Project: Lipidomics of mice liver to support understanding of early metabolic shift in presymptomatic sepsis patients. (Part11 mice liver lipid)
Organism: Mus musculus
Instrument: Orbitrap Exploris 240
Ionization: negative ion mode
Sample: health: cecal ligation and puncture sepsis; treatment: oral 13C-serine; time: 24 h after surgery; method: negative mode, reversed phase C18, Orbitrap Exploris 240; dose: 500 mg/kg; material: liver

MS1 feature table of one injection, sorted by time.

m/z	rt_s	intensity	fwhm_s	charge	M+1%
818.567	571	7.9e4	11	-	-
945.183	571	6.6e4	9	1	89
933.216	571	5.8e4	9	-	-
943.184	572	8.7e4	7	-	-
972.105	572	6.8e4	9	-	-
342.051	572	6.1e4	9	-	-
252.997	573	2.9e5	47	-	-
204.974	573	2.6e5	58	-	-
1021.200	573	9.2e4	9	1	101
1128.470	573	6.0e4	14	-	-
313.054	574	9.7e4	33	-	-
913.580	574	7.5e4	5	-	-
494.106	574	5.6e4	9	-	-
446.905	574	5.6e4	7	-	-
788.545	575	7.7e4	10	-	-
257.819	575	6.5e4	9	-	-
348.984	575	7.1e4	44	-	-
661.369	577	3.2e5	7	1	49
672.402	577	2.6e5	9	-	-
299.919	577	5.8e4	23	-	-
766.539	577	2.8e5	11	1	59
1120.524	577	2.0e5	18	-	-
1058.554	577	1.5e5	17	-	-
697.489	577	9.9e4	7	-	-
1115.510	577	9.6e4	16	-	-
1045.517	577	9.6e4	14	-	-
676.520	577	7.7e4	4	-	-
1250.484	577	5.7e4	6	1	80
595.487	578	2.8e5	9	1	54
673.398	578	2.1e5	7	1	38
1043.514	578	9.9e4	17	-	-
1057.475	578	9.5e4	15	-	-
1113.506	578	8.1e4	14	-	-
1022.515	578	5.7e4	3	-	-
912.549	579	2.9e5	14	-	-
653.508	579	2.4e5	8	-	-
608.507	579	1.4e5	8	1	51
992.571	579	1.2e5	16	-	-
976.522	579	1.0e5	15	-	-
1017.571	579	8.7e4	13	-	-
